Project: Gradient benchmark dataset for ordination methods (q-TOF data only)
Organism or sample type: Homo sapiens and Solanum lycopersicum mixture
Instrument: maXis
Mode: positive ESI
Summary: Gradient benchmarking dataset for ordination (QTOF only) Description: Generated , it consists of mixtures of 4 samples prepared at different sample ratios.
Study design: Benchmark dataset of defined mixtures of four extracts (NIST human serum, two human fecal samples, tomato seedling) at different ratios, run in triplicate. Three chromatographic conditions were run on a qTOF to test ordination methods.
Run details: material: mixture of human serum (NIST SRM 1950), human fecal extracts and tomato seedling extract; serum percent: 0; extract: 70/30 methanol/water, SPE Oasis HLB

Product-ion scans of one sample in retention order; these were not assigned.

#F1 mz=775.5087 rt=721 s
mz_values = { 93.069, 121.099, 307.122, 307.224, 313.079, 332.158, 333.153, 335.156, 335.255, 336.158, 362.305, 363.309, 381.151, 469.283, 470.283, 491.263, 493.261, 494.283, 497.315, 771.485, 772.494, 773.493 };
intensity_values = { 13, 12, 20, 30, 10, 11, 11, 15, 34, 9, 44, 23, 9, 24, 14, 10, 19, 10, 15, 30, 100, 18 };

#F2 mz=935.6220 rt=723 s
mz_values = { 491.256, 520.307, 657.350, 658.334, 659.346, 681.345, 769.383, 769.481, 770.489, 771.486, 773.513, 933.181 };
intensity_values = { 7, 5, 8, 7, 6, 7, 6, 100, 35, 5, 5, 8 };

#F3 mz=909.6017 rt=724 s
mz_values = { 109.103, 300.181, 305.982, 307.224, 491.249, 515.397, 653.317, 659.372, 748.534, 769.357, 769.491, 770.490, 771.497, 818.386 };
intensity_values = { 10, 11, 20, 12, 11, 11, 29, 30, 12, 15, 100, 81, 21, 10 };

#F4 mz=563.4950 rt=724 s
mz_values = { 93.071, 95.087, 123.117, 133.108, 135.116, 149.096, 149.131, 159.115, 173.135, 183.116, 205.195, 215.180, 233.190, 257.249, 275.252, 307.227, 308.236, 310.310, 313.275, 314.276, 404.340, 545.461 };
intensity_values = { 11, 15, 12, 7, 21, 14, 7, 8, 10, 7, 12, 22, 34, 12, 7, 60, 10, 7, 100, 11, 12, 10 };

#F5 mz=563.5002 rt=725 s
mz_values = { 107.086, 109.101, 121.100, 123.115, 134.104, 135.117, 145.105, 147.113, 149.132, 157.101, 159.115, 205.192, 215.180, 233.189, 257.251, 307.227, 308.234, 313.241, 313.274, 314.278, 404.336, 545.458 };
intensity_values = { 10, 15, 9, 12, 8, 24, 16, 8, 17, 8, 10, 8, 50, 32, 9, 53, 12, 15, 100, 16, 11, 9 };

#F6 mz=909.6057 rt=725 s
mz_values = { 97.028, 111.114, 133.102, 287.152, 305.982, 306.978, 313.277, 335.256, 347.095, 365.098, 491.263, 653.316, 654.326, 655.315, 659.358, 660.361, 747.500, 748.509, 769.396, 769.481, 770.497, 771.491 };
intensity_values = { 8, 7, 7, 8, 10, 12, 13, 8, 7, 7, 12, 100, 19, 7, 42, 16, 18, 9, 11, 58, 30, 8 };

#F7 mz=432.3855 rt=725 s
mz_values = { 109.100, 121.067, 123.079, 135.081, 150.069, 151.075, 152.083, 163.077, 163.110, 164.083, 165.089, 173.095, 176.082, 177.093, 189.090, 191.106, 192.112, 201.132, 203.106, 205.122, 217.126, 231.139 };
intensity_values = { 2, 2, 3, 4, 2, 38, 11, 3, 5, 27, 4, 3, 3, 5, 16, 100, 14, 3, 4, 6, 3, 2 };

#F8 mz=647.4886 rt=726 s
mz_values = { 83.062, 115.059, 177.091, 183.047, 313.276, 314.272, 335.185, 336.194, 361.199, 391.211, 392.219, 520.405, 645.394, 645.471 };
intensity_values = { 7, 6, 5, 5, 6, 7, 100, 21, 7, 46, 9, 7, 6, 9 };

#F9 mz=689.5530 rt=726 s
mz_values = { 99.086, 115.073, 129.102, 166.099, 169.026, 177.091, 212.031, 313.198, 381.294, 574.482, 575.506 };
intensity_values = { 53, 52, 53, 78, 82, 58, 53, 50, 52, 100, 55 };

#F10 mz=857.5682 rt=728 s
mz_values = { 265.010, 283.020, 284.029, 575.508, 576.516, 597.481, 598.487, 727.434, 854.562 };
intensity_values = { 4, 100, 11, 17, 4, 3, 3, 2, 2 };

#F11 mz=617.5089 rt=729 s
mz_values = { 168.007, 274.932, 289.944, 291.941, 311.946, 331.952, 335.219, 336.228, 339.252, 373.967, 393.975, 413.991, 415.971, 455.990, 457.981, 461.232, 475.996, 477.992, 540.003, 558.016, 561.290, 602.028 };
intensity_values = { 10, 6, 8, 6, 9, 17, 49, 7, 23, 6, 22, 14, 15, 20, 8, 9, 28, 29, 100, 42, 16, 6 };

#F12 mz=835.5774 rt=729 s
mz_values = { 97.102, 109.101, 135.119, 137.134, 184.075, 239.244, 256.263, 263.237, 264.240, 313.275, 337.268, 338.278, 339.293, 340.298, 398.325, 575.501, 576.507, 577.506, 656.487, 675.517, 833.530, 833.637 };
intensity_values = { 5, 7, 11, 5, 13, 6, 6, 11, 5, 12, 5, 5, 12, 5, 8, 100, 42, 6, 6, 5, 5, 22 };

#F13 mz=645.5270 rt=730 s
mz_values = { 130.049, 171.002, 182.052, 205.196, 365.169, 519.406, 630.435, 643.450 };
intensity_values = { 39, 43, 56, 36, 41, 56, 40, 100 };

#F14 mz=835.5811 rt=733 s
mz_values = { 95.086, 111.114, 123.116, 137.129, 184.071, 239.236, 262.050, 263.247, 264.262, 313.275, 314.276, 326.823, 337.253, 339.290, 362.242, 424.339, 575.506, 576.506, 577.500, 674.512, 677.540, 835.592 };
intensity_values = { 8, 4, 6, 8, 15, 11, 4, 5, 7, 37, 7, 4, 6, 5, 9, 4, 100, 53, 8, 7, 3, 9 };

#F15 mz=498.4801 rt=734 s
mz_values = { 196.206, 197.208, 208.206, 209.210, 226.218, 463.436 };
intensity_values = { 39, 8, 100, 19, 18, 2 };

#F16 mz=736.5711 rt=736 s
mz_values = { 95.087, 119.085, 134.978, 184.072, 304.262, 371.218, 482.316, 554.520, 574.471, 609.421, 619.471, 622.494, 625.437, 625.530, 627.457, 628.440, 733.491, 733.532 };
intensity_values = { 23, 33, 28, 100, 33, 30, 24, 49, 23, 23, 36, 23, 23, 26, 40, 37, 30, 32 };

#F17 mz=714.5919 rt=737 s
mz_values = { 233.227, 245.227, 250.252, 262.253, 263.257, 272.260, 280.264, 281.267, 504.479, 516.477, 517.480, 518.491, 534.487, 535.492, 696.540 };
intensity_values = { 5, 4, 12, 100, 20, 5, 12, 3, 3, 14, 5, 4, 8, 3, 3 };

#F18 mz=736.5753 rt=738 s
mz_values = { 282.281, 320.249, 482.312, 554.514, 556.475, 627.461 };
intensity_values = { 100, 55, 72, 72, 45, 76 };

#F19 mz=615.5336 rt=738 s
mz_values = { 95.086, 105.070, 107.085, 109.101, 121.101, 123.118, 131.084, 133.102, 135.118, 145.100, 147.116, 149.131, 163.147, 177.164, 261.223, 263.235, 335.258, 336.257, 337.275, 541.460, 597.488, 598.503 };
intensity_values = { 38, 35, 30, 59, 29, 41, 46, 32, 64, 46, 81, 61, 28, 29, 55, 36, 100, 43, 95, 33, 77, 28 };

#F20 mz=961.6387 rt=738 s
mz_values = { 127.080, 145.045, 338.286, 347.099, 519.291, 681.344, 682.353, 683.360, 684.361, 685.382, 734.513, 736.538, 799.518, 800.531, 959.570 };
intensity_values = { 10, 12, 14, 11, 8, 79, 37, 100, 30, 11, 9, 15, 28, 9, 11 };

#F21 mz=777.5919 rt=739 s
mz_values = { 121.101, 135.117, 145.102, 159.116, 173.139, 184.077, 187.147, 243.214, 245.230, 259.206, 261.224, 263.236, 335.258, 336.265, 337.274, 338.280, 371.256, 387.259, 597.500, 598.489, 615.499, 653.479 };
intensity_values = { 17, 16, 11, 11, 13, 22, 13, 27, 14, 12, 29, 14, 78, 33, 100, 23, 12, 11, 13, 14, 33, 27 };

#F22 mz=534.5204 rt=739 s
mz_values = { 95.075, 123.120, 133.106, 233.225, 245.230, 250.251, 251.260, 254.250, 262.197, 262.254, 263.258, 280.263, 281.266, 282.280, 516.472 };
intensity_values = { 4, 3, 3, 3, 3, 9, 3, 3, 5, 100, 12, 14, 5, 8, 5 };

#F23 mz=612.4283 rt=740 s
mz_values = { 109.100, 121.101, 135.117, 147.117, 182.049, 183.051, 184.044, 189.163, 194.051, 196.065, 201.161, 245.227, 250.112, 251.115, 261.224, 335.257, 337.269, 544.333, 545.334, 546.336, 556.332, 557.334 };
intensity_values = { 4, 4, 4, 4, 100, 11, 5, 3, 15, 27, 4, 3, 36, 5, 6, 6, 4, 33, 12, 4, 32, 10 };

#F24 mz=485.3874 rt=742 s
mz_values = { 165.164, 256.268, 283.264 };
intensity_values = { 29, 63, 100 };

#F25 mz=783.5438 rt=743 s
mz_values = { 125.001, 184.074, 185.076, 505.271, 519.291, 520.302 };
intensity_values = { 2, 100, 3, 7, 4, 2 };

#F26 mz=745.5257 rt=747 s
mz_values = { 101.024, 149.000, 184.072, 239.198, 262.254, 263.257, 293.251, 311.272, 414.217, 416.217, 417.215, 426.228, 491.260, 492.268, 495.296, 550.496, 550.532, 551.532, 574.486, 590.398, 617.451, 621.488 };
intensity_values = { 18, 38, 86, 16, 89, 60, 20, 18, 17, 16, 16, 17, 100, 19, 56, 18, 44, 23, 18, 16, 18, 28 };

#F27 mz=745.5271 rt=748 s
mz_values = { 111.115, 121.097, 135.116, 148.998, 184.073, 185.042, 239.237, 262.251, 307.222, 311.256, 313.272, 324.335, 469.289, 491.186, 491.262, 492.266, 495.293, 496.296, 550.516, 551.515, 617.462, 621.492 };
intensity_values = { 6, 8, 9, 21, 18, 8, 9, 13, 10, 10, 6, 9, 6, 8, 100, 41, 50, 29, 24, 13, 11, 11 };

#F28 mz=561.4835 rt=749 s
mz_values = { 95.083, 109.101, 121.102, 123.117, 133.101, 135.116, 147.117, 149.133, 161.133, 163.146, 173.135, 215.181, 217.202, 233.192, 247.133, 303.156, 307.229, 308.234, 311.259, 370.348, 543.446, 559.397 };
intensity_values = { 22, 17, 22, 15, 17, 39, 32, 20, 12, 13, 14, 36, 11, 43, 28, 12, 32, 14, 43, 12, 22, 100 };

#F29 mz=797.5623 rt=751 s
mz_values = { 184.074, 185.081, 217.095, 239.201, 315.100, 347.249, 517.290, 519.303, 538.499, 538.542, 795.500 };
intensity_values = { 89, 25, 17, 21, 18, 18, 32, 33, 27, 26, 100 };

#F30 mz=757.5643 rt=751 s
mz_values = { 91.053, 107.086, 109.102, 121.099, 145.099, 149.128, 184.075, 185.079, 243.207, 248.166, 261.223, 275.194, 293.217, 335.255, 362.306, 363.258, 387.288, 559.397, 613.486, 627.456, 755.492, 755.546 };
intensity_values = { 5, 10, 7, 8, 10, 7, 100, 12, 6, 6, 19, 6, 7, 19, 11, 6, 7, 6, 7, 5, 7, 16 };

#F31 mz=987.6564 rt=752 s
mz_values = { 255.175, 681.341, 709.367, 803.369 };
intensity_values = { 35, 100, 62, 42 };

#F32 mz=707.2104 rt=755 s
mz_values = { 134.981, 223.061, 224.063, 225.047, 285.008, 286.014, 287.006, 299.063, 300.061, 301.062, 355.070, 356.071, 357.068, 358.069, 359.033, 360.030, 361.026, 373.103, 431.089, 593.453, 595.471, 596.474 };
intensity_values = { 26, 56, 38, 37, 39, 38, 29, 58, 48, 55, 72, 64, 100, 41, 42, 33, 62, 26, 22, 17, 48, 28 };

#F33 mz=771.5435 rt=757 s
mz_values = { 95.087, 107.084, 135.117, 147.116, 179.143, 184.073, 194.999, 243.078, 277.216, 301.255, 309.239, 313.275, 319.258, 338.307, 364.324, 493.278, 494.284, 519.221, 519.295, 520.300, 521.302, 769.502 };
intensity_values = { 6, 6, 10, 7, 9, 8, 5, 11, 8, 9, 17, 17, 7, 7, 8, 100, 26, 5, 53, 26, 5, 9 };

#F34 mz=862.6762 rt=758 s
mz_values = { 252.268, 256.265, 264.269, 265.272, 282.281, 283.282, 490.504, 502.499, 503.499, 520.509, 521.513, 522.513, 844.614, 845.617 };
intensity_values = { 7, 3, 100, 21, 19, 5, 2, 9, 2, 36, 14, 3, 4, 3 };

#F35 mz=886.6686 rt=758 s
mz_values = { 154.052, 163.112, 163.152, 177.120, 323.275, 339.273, 341.289, 342.291, 357.281, 358.276, 412.251, 492.307, 494.325, 495.330, 496.333, 850.587, 851.584, 884.601 };
intensity_values = { 4, 2, 3, 2, 8, 3, 14, 7, 12, 3, 2, 3, 100, 22, 7, 4, 3, 45 };

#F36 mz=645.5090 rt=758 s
mz_values = { 99.043, 137.061, 145.100, 150.132, 159.114, 178.098, 203.183, 231.176, 249.184, 277.178, 278.188, 313.271, 314.278, 333.204, 334.205, 349.276, 389.232, 390.229, 391.256, 422.083, 643.488 };
intensity_values = { 21, 58, 22, 17, 19, 17, 22, 26, 18, 100, 32, 49, 31, 77, 39, 22, 48, 19, 22, 22, 19 };

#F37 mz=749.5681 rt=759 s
mz_values = { 109.101, 121.101, 123.119, 135.116, 148.997, 149.132, 161.131, 175.148, 189.164, 261.223, 303.229, 309.243, 310.248, 311.264, 333.244, 335.257, 336.261, 337.274, 342.275, 369.246, 569.454, 587.463 };
intensity_values = { 18, 17, 10, 10, 13, 15, 13, 12, 9, 32, 12, 100, 30, 11, 9, 52, 17, 10, 9, 11, 11, 11 };

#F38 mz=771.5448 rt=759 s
mz_values = { 203.056, 217.196, 243.082, 309.244, 313.274, 335.255, 471.294, 491.264, 493.278, 494.282, 495.288, 519.292, 520.298, 521.306 };
intensity_values = { 2, 3, 3, 11, 4, 4, 6, 4, 100, 21, 4, 51, 15, 4 };

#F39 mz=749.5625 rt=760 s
mz_values = { 107.085, 119.086, 121.101, 133.100, 145.101, 147.117, 159.120, 161.136, 171.117, 215.179, 217.195, 233.192, 261.226, 309.200, 309.243, 310.250, 335.260, 336.264, 337.272, 569.456, 587.472, 588.467 };
intensity_values = { 8, 6, 9, 7, 11, 9, 7, 8, 7, 7, 8, 7, 19, 9, 100, 10, 48, 15, 10, 11, 17, 8 };

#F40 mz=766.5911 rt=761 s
mz_values = { 95.078, 135.114, 145.103, 175.152, 179.142, 187.148, 215.181, 233.189, 261.221, 277.214, 307.227, 308.230, 309.242, 310.250, 313.279, 335.258, 336.268, 337.275, 338.278, 493.264, 569.450, 570.455 };
intensity_values = { 10, 9, 10, 10, 17, 17, 14, 15, 30, 12, 41, 12, 100, 20, 17, 78, 25, 50, 10, 16, 23, 15 };

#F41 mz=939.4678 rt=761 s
mz_values = { 101.057, 194.108, 491.259, 493.280, 521.311, 563.367, 771.499, 772.507, 773.516 };
intensity_values = { 5, 3, 3, 4, 6, 4, 100, 42, 15 };

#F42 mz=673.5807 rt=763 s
mz_values = { 97.099, 123.087, 149.134, 161.127, 201.162, 213.164, 215.178, 216.183, 227.144, 245.157, 246.162, 247.245, 309.260, 310.264, 337.253, 338.259, 339.264, 355.264, 356.266, 357.276, 373.277, 671.486 };
intensity_values = { 6, 5, 8, 6, 6, 9, 19, 6, 14, 32, 7, 6, 43, 27, 59, 21, 8, 100, 17, 14, 6, 7 };

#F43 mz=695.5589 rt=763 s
mz_values = { 145.103, 148.007, 149.130, 175.149, 215.182, 262.254, 280.263, 357.245, 358.267, 401.261, 552.531, 583.479, 693.411, 693.632 };
intensity_values = { 21, 17, 21, 19, 31, 100, 26, 21, 22, 25, 23, 20, 25, 24 };

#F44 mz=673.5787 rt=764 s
mz_values = { 145.101, 147.118, 149.133, 161.130, 163.147, 199.149, 215.182, 227.145, 245.156, 246.155, 247.243, 255.179, 273.180, 309.258, 310.262, 319.241, 337.252, 338.254, 355.265, 356.267, 357.274, 373.274 };
intensity_values = { 11, 6, 6, 4, 4, 6, 8, 11, 23, 6, 4, 4, 5, 61, 19, 5, 41, 7, 100, 25, 10, 9 };

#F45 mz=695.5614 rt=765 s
mz_values = { 137.135, 190.906, 191.900, 205.163, 262.261, 263.257, 301.261, 313.275, 319.228, 319.262, 323.268, 395.260, 401.272, 402.271, 518.485, 524.500, 552.536, 560.468, 573.476, 637.489, 693.437, 693.504 };
intensity_values = { 72, 48, 52, 36, 71, 45, 41, 71, 54, 45, 38, 100, 76, 82, 42, 41, 60, 47, 58, 48, 37, 78 };

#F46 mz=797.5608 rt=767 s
mz_values = { 203.049, 335.262, 497.314, 519.293, 520.296, 521.297 };
intensity_values = { 3, 6, 3, 100, 32, 7 };

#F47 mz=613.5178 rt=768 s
mz_values = { 109.101, 119.085, 121.101, 133.100, 135.116, 147.117, 149.133, 159.117, 161.134, 173.135, 175.149, 187.145, 259.205, 261.220, 333.244, 335.258, 336.262, 337.272, 521.434, 539.443, 595.472, 596.472 };
intensity_values = { 32, 26, 33, 43, 34, 43, 36, 45, 33, 40, 26, 28, 54, 70, 30, 100, 27, 37, 35, 31, 43, 25 };

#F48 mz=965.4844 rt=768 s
mz_values = { 519.296, 520.294, 797.514, 798.519, 799.479, 799.530, 800.543 };
intensity_values = { 13, 9, 100, 54, 5, 12, 4 };

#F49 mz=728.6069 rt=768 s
mz_values = { 133.102, 134.981, 135.115, 234.232, 259.244, 272.262, 276.268, 277.273, 294.278, 313.276, 338.307, 350.307, 368.313, 487.306, 530.495, 532.518, 548.498, 600.512, 615.495, 622.026, 710.548, 713.474 };
intensity_values = { 7, 5, 7, 5, 11, 22, 100, 32, 8, 6, 8, 5, 11, 6, 22, 6, 7, 9, 7, 15, 6, 6 };

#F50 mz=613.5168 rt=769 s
mz_values = { 95.086, 109.101, 121.100, 123.116, 133.101, 135.116, 145.101, 147.116, 149.133, 159.117, 161.132, 173.133, 175.148, 187.148, 259.206, 261.222, 333.242, 335.258, 337.274, 521.435, 539.450, 595.472 };
intensity_values = { 28, 38, 27, 28, 46, 41, 40, 41, 34, 38, 31, 50, 30, 33, 48, 58, 27, 100, 38, 32, 25, 47 };

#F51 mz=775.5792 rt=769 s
mz_values = { 95.084, 109.101, 121.100, 133.102, 135.115, 145.102, 147.118, 149.131, 173.133, 187.148, 243.211, 259.205, 261.223, 262.225, 313.275, 335.259, 336.262, 369.244, 387.253, 405.266, 613.482, 614.485 };
intensity_values = { 6, 7, 6, 8, 9, 7, 7, 7, 8, 6, 6, 10, 25, 6, 8, 100, 21, 9, 8, 8, 15, 11 };

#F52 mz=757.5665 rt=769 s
mz_values = { 107.085, 121.099, 131.087, 133.102, 135.118, 143.083, 147.117, 149.134, 159.117, 171.115, 173.132, 184.073, 259.211, 261.225, 275.195, 293.216, 335.260, 336.260, 345.242, 369.231, 462.300, 479.302 };
intensity_values = { 28, 28, 21, 19, 31, 14, 22, 26, 22, 21, 20, 100, 15, 44, 18, 21, 62, 14, 19, 21, 14, 21 };

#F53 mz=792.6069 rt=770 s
mz_values = { 119.084, 133.101, 135.119, 145.105, 161.133, 163.148, 173.139, 184.073, 187.152, 241.200, 243.212, 259.207, 261.222, 262.221, 333.241, 335.259, 336.264, 337.276, 519.294, 595.468, 596.469, 613.492 };
intensity_values = { 4, 4, 6, 3, 5, 3, 5, 3, 4, 3, 6, 7, 20, 4, 5, 100, 24, 8, 22, 9, 3, 6 };

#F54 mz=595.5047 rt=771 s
mz_values = { 95.089, 96.079, 105.068, 123.118, 133.102, 135.118, 138.133, 149.139, 173.130, 201.162, 213.166, 222.220, 309.324, 310.310, 311.309, 312.329, 313.330, 327.337, 338.342, 521.437, 593.583 };
intensity_values = { 5, 3, 4, 3, 3, 3, 3, 3, 4, 4, 3, 3, 9, 100, 26, 12, 3, 16, 4, 3, 3 };

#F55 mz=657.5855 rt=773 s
mz_values = { 133.102, 135.116, 147.117, 149.134, 159.120, 161.128, 163.150, 175.147, 181.121, 187.150, 189.166, 201.165, 215.178, 247.171, 247.243, 249.193, 261.187, 265.253, 275.203, 276.208, 357.280, 358.283 };
intensity_values = { 7, 5, 5, 11, 5, 9, 7, 5, 5, 6, 5, 19, 6, 9, 6, 5, 8, 5, 5, 5, 100, 22 };

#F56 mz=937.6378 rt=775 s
mz_values = { 239.152, 497.310, 659.354, 681.340, 775.540, 797.508, 798.525, 799.534 };
intensity_values = { 18, 33, 74, 20, 19, 100, 90, 31 };

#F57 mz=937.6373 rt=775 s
mz_values = { 305.985, 313.273, 347.098, 348.999, 497.304, 519.298, 659.304, 659.359, 660.366, 661.363, 681.246, 681.351, 682.365, 683.353, 775.540, 797.513, 798.521 };
intensity_values = { 10, 16, 10, 9, 9, 14, 10, 100, 43, 20, 9, 82, 18, 12, 25, 52, 21 };

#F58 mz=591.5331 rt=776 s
mz_values = { 95.085, 109.102, 121.103, 133.101, 135.117, 159.116, 161.135, 163.150, 173.132, 239.235, 243.212, 261.221, 262.221, 310.313, 313.275, 314.277, 317.245, 327.344, 335.259, 336.261, 573.488, 574.492 };
intensity_values = { 10, 8, 9, 6, 8, 7, 6, 7, 13, 9, 13, 40, 9, 22, 100, 22, 7, 8, 60, 17, 8, 6 };

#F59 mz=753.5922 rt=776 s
mz_values = { 107.082, 123.115, 133.101, 135.116, 147.112, 148.996, 149.133, 159.117, 163.149, 173.135, 243.213, 257.247, 261.222, 303.241, 313.275, 314.278, 335.258, 336.262, 345.170, 351.234, 369.246, 573.488 };
intensity_values = { 4, 6, 4, 8, 5, 4, 4, 5, 4, 5, 5, 8, 21, 6, 100, 23, 45, 16, 5, 4, 7, 12 };

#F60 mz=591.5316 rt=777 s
mz_values = { 95.085, 109.100, 121.101, 123.117, 135.117, 145.102, 149.133, 159.117, 163.148, 173.134, 187.147, 239.238, 243.211, 257.248, 261.222, 262.225, 310.308, 313.274, 314.278, 335.259, 336.261, 573.487 };
intensity_values = { 11, 9, 8, 7, 13, 7, 11, 7, 7, 8, 7, 8, 11, 7, 55, 14, 10, 100, 22, 62, 12, 9 };

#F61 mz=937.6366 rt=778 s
mz_values = { 314.277, 335.257, 659.363, 660.364, 681.344, 682.345, 683.353, 775.531, 776.535 };
intensity_values = { 10, 10, 73, 25, 100, 39, 8, 23, 8 };

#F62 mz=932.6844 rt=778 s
mz_values = { 123.114, 159.112, 175.153, 221.225, 239.240, 243.212, 261.222, 313.276, 314.271, 317.255, 335.212, 335.258, 336.230, 336.262, 337.260, 573.489, 574.492, 591.495, 592.502, 659.365, 681.298, 681.346 };
intensity_values = { 4, 5, 4, 3, 15, 13, 37, 100, 24, 3, 4, 87, 3, 19, 4, 23, 17, 12, 4, 8, 4, 8 };

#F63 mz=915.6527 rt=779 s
mz_values = { 109.099, 135.118, 137.131, 145.051, 145.098, 163.062, 191.110, 233.152, 261.223, 262.231, 313.274, 314.279, 317.263, 335.256, 336.262, 352.233, 369.243, 405.264, 461.297, 573.486, 574.495, 591.499 };
intensity_values = { 5, 6, 6, 7, 7, 4, 4, 4, 36, 6, 100, 12, 5, 68, 15, 5, 5, 5, 4, 18, 7, 5 };
